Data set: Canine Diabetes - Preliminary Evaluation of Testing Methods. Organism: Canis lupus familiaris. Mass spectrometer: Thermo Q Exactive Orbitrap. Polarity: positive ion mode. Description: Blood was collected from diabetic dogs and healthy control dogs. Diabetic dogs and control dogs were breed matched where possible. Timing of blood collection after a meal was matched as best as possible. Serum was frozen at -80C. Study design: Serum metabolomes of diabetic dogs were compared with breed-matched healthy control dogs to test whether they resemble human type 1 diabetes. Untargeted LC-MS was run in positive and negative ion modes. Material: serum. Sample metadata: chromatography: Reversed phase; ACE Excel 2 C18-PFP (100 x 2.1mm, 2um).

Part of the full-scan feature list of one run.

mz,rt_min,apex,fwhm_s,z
103.086,0.06,9.8e5,1,-
282.910,0.06,9.4e5,1,1
420.262,0.06,8.6e5,1,-
226.011,0.06,8.0e5,1,-
419.754,0.06,7.7e5,1,-
130.533,0.06,7.4e5,1,-
834.599,0.06,6.1e5,1,1
132.035,0.06,5.6e5,1,-
242.283,0.06,5.3e5,1,-
418.747,0.06,5.1e5,1,2
97.076,0.06,5.0e5,1,-
120.015,0.06,5.0e5,1,-
87.055,0.06,5.0e5,1,-
431.755,0.06,4.7e5,1,2
445.770,0.06,4.2e5,1,2
166.097,0.06,3.9e5,1,-
165.113,0.06,3.8e5,1,-
108.518,0.06,3.6e5,1,-
369.350,0.06,3.5e5,1,-
133.530,0.06,3.3e5,1,-
228.007,0.06,2.7e5,1,-
478.328,0.06,2.6e5,1,-
133.032,0.06,2.3e5,1,-
115.086,0.06,2.2e5,1,-
169.094,0.06,2.1e5,1,-
84.055,0.06,1.8e5,1,-
171.149,0.06,1.8e5,34,-
241.883,0.06,1.8e5,1,-
444.763,0.06,1.7e5,1,-
143.081,0.06,1.7e5,1,-
114.016,0.07,1.4e6,1,-
139.988,0.07,1.2e6,1,-
100.011,0.07,8.2e5,1,-
113.518,0.07,6.3e5,1,-
140.995,0.07,6.2e5,1,-
100.014,0.07,5.7e5,2,-
91.008,0.07,5.3e5,1,-
101.509,0.07,4.8e5,1,-
163.991,0.07,4.7e5,1,-
92.503,0.07,4.4e5,1,-
78.999,0.07,4.1e5,1,-
91.006,0.07,4.1e5,1,-
205.017,0.07,3.8e5,1,-
168.987,0.07,3.6e5,1,-
118.028,0.07,3.6e5,1,-
70.991,0.07,3.2e5,1,-
122.964,0.07,3.1e5,1,-
122.096,0.07,3.0e5,1,-
116.529,0.07,2.5e5,1,-
92.006,0.07,2.5e5,1,-
185.983,0.07,2.4e5,1,-
78.500,0.07,2.2e5,1,-
142.991,0.07,2.2e5,1,-
147.976,0.07,1.9e5,1,-
123.091,0.07,1.8e5,1,-
94.045,0.07,1.2e6,1,-
162.998,0.07,1.2e6,3,-
118.086,0.07,1.2e6,34,-
148.474,0.07,1.0e6,1,-
139.963,0.07,1.0e6,1,-
119.025,0.07,1.0e6,1,-
287.888,0.07,9.5e5,1,-
107.517,0.07,6.9e5,1,-
137.987,0.07,6.4e5,2,-
200.995,0.07,6.2e5,1,-
152.995,0.07,5.8e5,1,-
153.993,0.07,5.1e5,1,-
105.520,0.07,4.8e5,1,-
300.920,0.07,4.5e5,1,-
87.004,0.07,4.4e5,1,-
327.918,0.07,4.3e5,1,-
208.039,0.07,4.2e5,1,-
234.956,0.07,4.0e5,1,-
138.495,0.07,3.7e5,1,-
163.491,0.07,3.6e5,1,-
196.016,0.07,3.6e5,1,-
271.916,0.07,3.5e5,1,-
123.049,0.07,3.5e5,1,-
103.032,0.07,3.4e5,1,-
96.514,0.07,3.3e5,1,-
201.990,0.07,3.3e5,1,-
119.523,0.07,3.2e5,2,-
96.961,0.07,2.7e5,1,-
108.015,0.07,2.6e5,1,-
161.002,0.07,2.0e5,2,-
312.942,0.07,2.0e5,1,-
165.983,0.07,1.9e5,2,-
164.994,0.07,1.9e5,2,-
126.033,0.07,1.8e5,1,-
152.477,0.07,1.7e5,1,-
140.488,0.07,1.7e5,1,-
82.019,0.07,1.7e5,1,-
130.521,0.07,9.0e5,1,-
116.524,0.07,6.7e5,1,1
195.993,0.07,5.6e5,2,-
167.998,0.07,4.3e5,1,-
149.988,0.07,3.7e5,1,-
125.529,0.07,3.4e5,1,-
147.970,0.07,2.8e5,1,-
223.988,0.07,2.7e5,5,1
139.018,0.07,2.7e5,4,-
131.022,0.07,1.7e5,1,-
130.966,0.08,1.3e6,2,-
126.972,0.08,3.3e5,1,-
119.013,0.08,3.0e5,1,-
156.966,0.08,1.9e5,6,-
75.055,0.08,1.8e5,6,-
172.977,0.10,2.1e5,10,-
104.107,0.10,6.2e5,21,-
102.063,0.11,2.3e5,11,-
116.079,0.12,3.0e5,13,-
80.049,0.12,1.8e5,13,-
90.507,0.12,2.1e5,2,-
83.049,0.13,2.2e5,19,-
87.044,0.14,1.3e6,15,1
113.060,0.15,1.0e6,32,-
111.044,0.15,2.8e5,32,-
185.023,0.15,6.6e5,16,1
100.076,0.15,2.1e5,33,-
83.085,0.15,1.8e5,20,-
163.045,0.15,1.8e5,15,-
85.065,0.16,5.6e5,15,1
127.112,0.16,5.5e5,23,-
141.127,0.16,2.6e5,23,-
113.096,0.16,6.0e5,20,-
186.956,0.16,3.1e5,32,-
86.060,0.16,2.8e5,33,-
112.039,0.16,1.9e5,25,-
71.049,0.16,1.8e5,16,-
143.106,0.17,1.3e6,22,1
128.070,0.17,3.1e5,33,1
81.070,0.17,2.5e5,18,-
95.085,0.17,2.5e5,21,-
130.094,0.17,2.0e5,17,-
108.044,0.17,1.9e5,14,-
127.075,0.17,7.7e5,31,-
111.080,0.17,7.6e5,22,-
99.080,0.17,5.3e5,16,-
94.005,0.17,4.8e5,18,-
185.153,0.17,2.2e5,31,-
176.972,0.17,4.6e5,31,-
97.065,0.17,3.7e5,20,-
131.974,0.17,1.9e5,30,-
171.101,0.18,1.9e5,31,-
96.002,0.18,1.7e5,16,-
85.028,0.20,4.0e5,32,-
171.138,0.20,4.2e5,31,-
139.075,0.20,3.2e5,31,-
125.096,0.21,7.7e5,28,-
123.117,0.21,2.0e5,29,-
200.995,0.21,7.3e5,28,1
157.122,0.21,7.2e5,30,-
139.112,0.21,4.2e5,31,-
109.101,0.21,4.1e5,26,1
125.060,0.22,3.3e5,31,-
88.039,0.22,3.1e5,28,-
141.091,0.22,5.8e5,31,-
99.044,0.23,5.8e5,32,-
108.536,0.23,6.5e5,22,-
153.091,0.23,2.1e5,31,-
119.081,0.24,1.4e6,20,1
116.070,0.24,3.8e5,32,-
143.070,0.24,3.7e5,31,-
102.055,0.24,3.6e5,32,-
157.086,0.24,3.2e5,31,1
153.127,0.24,2.3e5,30,-
114.055,0.24,5.1e5,32,-
117.055,0.24,4.0e5,31,-
155.106,0.24,3.1e5,31,-
100.039,0.24,3.0e5,32,-
131.070,0.24,2.4e5,31,-
88.076,0.24,6.0e5,32,-
129.055,0.24,4.3e5,30,-
115.039,0.24,3.0e5,29,-
203.033,0.24,2.5e5,19,-
102.091,0.26,3.7e5,34,-
161.969,0.28,2.1e5,28,-
120.077,0.30,1.7e5,27,-
177.979,0.32,3.7e5,25,-
103.039,0.34,2.1e5,29,-
116.966,0.55,2.2e5,20,-
139.982,0.56,6.9e5,29,-
136.953,0.56,7.6e5,18,-
157.974,0.56,2.8e5,25,-
118.942,0.56,9.9e5,18,-
139.963,0.57,4.2e5,27,-
152.997,0.57,6.1e5,5,-
138.034,0.57,4.5e5,5,-
159.006,0.57,1.8e5,5,-
134.987,0.58,8.9e5,5,-
125.002,0.58,8.2e5,5,-
89.035,0.58,2.4e5,29,-
166.029,0.58,2.4e5,5,-
198.000,0.58,2.3e5,5,-
135.945,0.58,2.2e5,24,-
176.013,0.59,6.4e5,5,1
102.013,0.59,5.4e5,5,-
174.984,0.59,2.3e5,5,-
106.992,0.59,8.7e5,5,-
161.050,0.59,3.5e5,5,-
143.039,0.59,7.1e5,5,-
184.969,0.59,2.0e5,5,-
97.028,0.60,6.0e5,28,-
97.008,0.60,5.1e5,5,-
79.520,0.60,2.8e5,3,-
126.998,0.60,2.2e5,12,-
146.030,0.60,9.5e5,3,-
100.033,0.60,6.6e5,5,-
122.019,0.60,5.9e5,27,-
86.993,0.60,5.7e5,3,-
192.976,0.60,4.8e5,3,1
83.536,0.60,3.6e5,3,-
97.991,0.60,2.8e5,4,-
144.992,0.60,2.3e5,4,1
83.037,0.60,2.3e5,3,-
172.018,0.60,2.1e5,4,-
128.934,0.60,1.9e5,3,-
97.534,0.60,1.8e5,3,-
105.003,0.60,1.3e6,3,1
162.007,0.60,9.5e5,4,-
190.979,0.60,8.5e5,3,-
169.960,0.60,5.7e5,3,1
169.045,0.60,4.3e5,3,-
156.014,0.60,3.3e5,3,-
112.006,0.60,2.8e5,3,-
132.003,0.60,2.6e5,29,-
91.024,0.60,2.4e5,3,-
91.542,0.60,2.4e5,3,-
89.107,0.60,2.4e5,4,-
100.029,0.60,2.0e5,4,-
100.024,0.60,2.0e5,3,-
120.981,0.61,1.0e6,4,-
167.963,0.61,9.1e5,3,-
153.948,0.61,7.2e5,3,-
132.998,0.61,4.0e5,3,-
126.937,0.61,2.9e5,3,-
94.045,0.61,2.9e5,3,-
144.947,0.61,2.6e5,3,-
101.528,0.61,2.6e5,4,-
118.984,0.61,2.2e5,3,-
88.525,0.61,2.2e5,4,-
99.003,0.61,1.9e5,16,-
123.014,0.61,1.8e5,3,-
148.976,0.61,8.8e5,6,-
150.014,0.61,5.4e5,28,-
111.009,0.61,2.3e5,3,-
232.928,0.61,1.9e5,3,-
133.097,0.61,5.8e5,1,-
130.086,0.62,7.0e5,2,1
282.904,0.62,1.9e5,1,-
170.957,0.62,7.8e5,1,-
156.042,0.62,3.7e5,2,-
193.973,0.62,2.6e5,1,-
142.948,0.62,1.8e5,1,-
236.906,0.62,1.7e5,1,-
356.908,0.62,9.5e5,1,-
196.961,0.62,8.1e5,1,-
424.895,0.62,6.9e5,2,1
204.957,0.62,4.6e5,2,1
272.944,0.62,4.0e5,2,1
168.966,0.62,3.4e5,2,-
560.870,0.62,2.7e5,2,-
134.966,0.62,2.2e5,2,-
340.931,0.62,1.9e5,1,-
304.894,0.62,1.9e5,2,-
492.883,0.63,4.1e5,2,-
156.948,0.63,3.1e5,2,-
628.858,0.63,2.3e5,2,-
696.844,0.63,2.3e5,2,-
153.052,0.64,4.1e5,5,-
179.104,0.64,3.4e5,4,-
167.067,0.64,3.0e5,5,-
179.067,0.64,2.8e5,5,-
181.083,0.64,2.3e5,4,-
224.935,0.64,1.8e5,2,-
157.047,0.64,1.8e5,5,-
193.083,0.64,1.7e5,5,-
151.073,0.64,5.5e5,5,1
165.052,0.64,2.7e5,5,-
872.831,0.65,6.4e5,2,-
642.861,0.65,4.0e5,1,-
940.817,0.65,4.0e5,2,1
608.869,0.65,3.5e5,2,-
744.842,0.65,3.5e5,1,-
703.364,0.65,3.2e5,2,-
635.377,0.65,3.0e5,2,-
873.332,0.65,2.5e5,1,-
812.830,0.65,2.5e5,1,-
880.819,0.65,1.8e5,1,-
974.812,0.65,1.4e6,2,1
600.881,0.65,1.3e6,2,1
736.856,0.65,1.1e6,2,1
804.843,0.65,9.0e5,2,1
165.088,0.65,4.8e5,5,-
137.057,0.65,4.4e5,5,-
676.856,0.65,4.0e5,1,-
582.860,0.65,3.9e5,1,-
139.036,0.65,3.8e5,5,-
710.850,0.65,3.5e5,1,1
669.370,0.65,3.4e5,2,2
778.837,0.65,3.1e5,1,-
737.358,0.65,3.1e5,2,2
123.041,0.65,3.1e5,5,-
650.848,0.65,2.8e5,1,-
601.383,0.65,2.8e5,2,2
718.836,0.65,2.6e5,2,-
771.352,0.65,2.4e5,2,-
125.032,0.65,2.4e5,5,-
805.346,0.65,2.3e5,1,-
786.824,0.65,1.9e5,2,-
258.899,0.65,1.9e5,2,-
839.339,0.65,1.9e5,2,-
854.811,0.65,1.7e5,2,-
446.886,0.65,1.2e6,2,-
514.874,0.65,4.7e5,2,-
121.037,0.65,2.2e5,5,-
532.894,0.65,2.0e5,2,-
193.120,0.65,1.9e5,4,-
126.016,0.65,1.8e5,4,-
629.860,0.66,6.4e5,1,-
663.855,0.66,6.2e5,1,-
160.968,0.66,5.5e5,3,-
105.042,0.66,4.3e5,5,-
765.835,0.66,3.7e5,1,-
110.021,0.66,3.1e5,5,-
799.829,0.66,2.8e5,1,-
132.987,0.66,2.5e5,5,-
760.820,0.66,1.2e6,1,-
828.807,0.66,8.6e5,1,-
558.856,0.66,8.0e5,1,-
626.843,0.66,6.3e5,1,-
694.830,0.66,5.5e5,1,-
96.042,0.66,2.5e5,4,-
504.845,0.66,2.5e5,1,-
614.817,0.66,1.3e6,1,-
548.827,0.66,1.1e6,1,-
616.814,0.66,1.0e6,1,-
682.805,0.66,9.2e5,1,-
368.870,0.66,7.6e5,1,-
684.801,0.66,7.3e5,1,-
672.775,0.66,6.8e5,1,-
674.772,0.66,6.6e5,1,-
750.793,0.66,6.4e5,1,-
740.763,0.66,5.6e5,1,-
752.790,0.66,4.3e5,1,-
436.858,0.66,3.8e5,1,-
302.880,0.66,2.4e5,2,-
370.868,0.66,2.4e5,1,-
480.840,0.67,1.4e6,1,-
536.801,0.67,1.1e6,1,-
538.798,0.67,9.9e5,1,-
606.785,0.67,8.3e5,1,-
604.788,0.67,7.4e5,1,-
664.743,0.67,6.5e5,1,-
259.064,0.67,6.1e5,1,-
300.883,0.67,5.4e5,2,-
732.732,0.67,5.1e5,1,-
662.748,0.67,4.3e5,1,-
414.849,0.67,4.3e5,1,-
327.051,0.67,4.2e5,4,-
426.829,0.67,3.7e5,2,-
540.795,0.67,3.5e5,1,-
790.690,0.67,3.4e5,1,-
800.719,0.67,3.2e5,1,-
730.734,0.67,2.8e5,1,-
482.836,0.67,2.7e5,1,-
428.826,0.67,2.5e5,1,-
608.784,0.67,2.4e5,1,-
666.742,0.67,2.3e5,1,-
792.687,0.67,2.2e5,1,-
734.729,0.67,2.2e5,1,-
858.675,0.67,2.1e5,1,-
220.923,0.67,1.8e5,2,-
494.815,0.67,1.7e5,1,-
169.094,0.67,1.1e6,2,-
526.772,0.67,1.0e6,2,-
404.820,0.67,9.6e5,2,-
596.756,0.67,8.8e5,2,-
358.841,0.67,6.8e5,2,-
654.715,0.67,6.7e5,2,-
594.759,0.67,6.6e5,1,1
530.766,0.67,6.2e5,2,-
346.862,0.67,6.0e5,2,-
177.061,0.67,4.7e5,1,-
722.703,0.67,4.4e5,1,-
472.808,0.67,4.4e5,2,-
203.222,0.67,4.3e5,4,-
598.755,0.67,4.1e5,1,-
656.712,0.67,3.9e5,2,-
155.079,0.67,3.4e5,1,-
780.665,0.67,3.2e5,1,-
652.718,0.67,2.8e5,2,-
724.698,0.67,2.7e5,1,-
782.658,0.67,2.7e5,1,-
720.708,0.67,2.5e5,1,-
838.620,0.67,2.2e5,1,-
848.648,0.67,1.8e5,1,-
788.695,0.67,1.7e5,1,-
528.769,0.67,1.2e6,2,-
278.874,0.67,7.3e5,2,-
